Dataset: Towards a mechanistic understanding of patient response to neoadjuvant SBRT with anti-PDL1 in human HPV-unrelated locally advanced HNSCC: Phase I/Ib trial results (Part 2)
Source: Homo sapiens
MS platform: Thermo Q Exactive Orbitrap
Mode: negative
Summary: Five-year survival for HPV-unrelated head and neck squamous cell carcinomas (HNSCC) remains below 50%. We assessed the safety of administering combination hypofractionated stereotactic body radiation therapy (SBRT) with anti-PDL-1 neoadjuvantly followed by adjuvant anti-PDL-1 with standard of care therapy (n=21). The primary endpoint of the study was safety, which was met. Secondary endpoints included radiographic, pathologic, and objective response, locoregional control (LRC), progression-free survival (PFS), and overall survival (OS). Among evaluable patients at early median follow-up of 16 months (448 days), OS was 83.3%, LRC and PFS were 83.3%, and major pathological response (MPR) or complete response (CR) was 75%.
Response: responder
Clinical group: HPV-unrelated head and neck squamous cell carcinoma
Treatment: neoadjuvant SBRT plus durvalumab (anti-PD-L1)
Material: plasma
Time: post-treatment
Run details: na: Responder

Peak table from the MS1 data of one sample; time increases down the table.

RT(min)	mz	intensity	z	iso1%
4.51	123.901	5.8e3	-	-
4.51	274.863	5.6e3	-	-
4.51	111.038	5.4e3	-	-
4.51	206.905	5.1e3	-	-
4.52	104.011	6.8e3	-	-
4.52	143.035	6.1e3	-	-
4.53	100.014	6.7e3	-	-
4.54	148.014	7.1e3	-	-
4.54	98.011	6.8e3	-	-
4.54	106.003	6.7e3	-	-
4.54	174.066	6.0e3	-	-
4.58	521.982	4.9e3	-	-
4.58	114.988	4.8e3	-	-
4.59	129.018	1.2e4	-	-
4.59	107.037	6.5e3	-	-
4.59	227.916	5.8e3	-	-
4.59	153.091	5.8e3	-	-
4.59	190.954	5.6e3	-	-
4.60	131.045	7.7e3	-	-
4.60	171.909	5.3e3	-	-
4.60	165.077	4.4e3	-	-
4.61	124.003	5.0e3	-	-
4.62	147.019	6.1e3	-	-
4.62	195.854	4.4e3	-	-
4.63	131.035	1.8e4	-	-
4.63	117.019	7.1e3	-	-
4.63	199.133	6.7e3	-	-
4.63	172.917	6.2e3	-	-
4.63	93.019	6.1e3	-	-
4.63	135.038	5.8e3	-	-
4.63	93.044	5.5e3	-	-
4.63	111.038	5.5e3	-	-
4.63	171.040	5.4e3	-	-
4.63	116.070	5.4e3	-	-
4.63	135.066	4.8e3	-	-
4.63	230.916	4.7e3	-	-
4.64	130.086	4.4e3	-	-
4.65	155.107	5.8e3	-	-
4.66	76.957	6.8e3	-	-
4.66	133.922	6.3e3	-	-
4.66	126.935	6.1e3	-	-
4.66	168.077	5.0e3	-	-
4.66	190.928	4.9e3	-	-
4.67	144.029	6.5e3	-	-
4.67	145.061	6.5e3	-	-
4.67	340.000	5.8e3	-	-
4.67	144.897	5.8e3	-	-
4.67	130.050	5.4e3	-	-
4.67	76.011	5.4e3	-	-
4.67	211.849	5.0e3	-	-
4.67	143.008	4.4e3	-	-
4.67	92.013	4.4e3	-	-
4.68	209.067	5.9e3	-	-
4.68	97.028	5.4e3	-	-
4.68	199.170	4.1e3	-	-
4.69	119.035	4.5e3	-	-
4.70	126.038	4.5e3	-	-
4.71	100.014	6.0e3	-	-
4.71	214.846	5.3e3	-	-
4.72	76.002	4.9e3	-	-
4.72	227.916	4.8e3	-	-
4.73	153.091	3.8e3	-	-
4.74	243.909	5.8e3	-	-
4.74	201.077	4.8e3	-	-
4.74	150.001	4.6e3	-	-
4.75	117.019	8.5e3	-	-
4.75	79.016	5.5e3	-	-
4.75	106.016	4.8e3	-	-
4.75	144.029	6.0e3	-	-
4.75	113.059	5.7e3	-	-
4.78	87.027	5.2e3	-	-
4.78	203.056	5.0e3	-	-
4.78	153.041	5.0e3	-	-
4.78	124.003	4.9e3	-	-
4.78	158.938	4.9e3	-	-
4.78	293.943	4.8e3	-	-
4.79	130.050	5.5e3	-	-
4.79	116.042	4.8e3	-	-
4.80	129.018	1.0e4	-	-
4.80	145.061	6.2e3	-	-
4.80	198.905	5.9e3	-	-
4.80	259.007	5.9e3	-	-
4.80	126.935	5.3e3	-	-
4.80	171.040	5.1e3	-	-
4.80	180.077	4.9e3	-	-
4.81	340.000	4.5e3	-	-
4.82	142.995	4.8e3	-	-
4.83	157.024	4.6e3	-	-
4.85	93.044	4.9e3	-	-
4.85	152.034	4.5e3	-	-
4.85	107.037	4.0e3	-	-
4.85	106.003	5.7e3	-	-
4.86	232.921	3.8e3	-	-
4.86	109.022	3.4e3	-	-
4.87	136.897	7.4e3	-	-
4.87	113.925	4.5e3	-	-
4.88	129.018	9.1e3	-	-
4.88	145.024	6.4e3	-	-
4.88	143.898	5.6e3	-	-
4.88	214.846	4.5e3	-	-
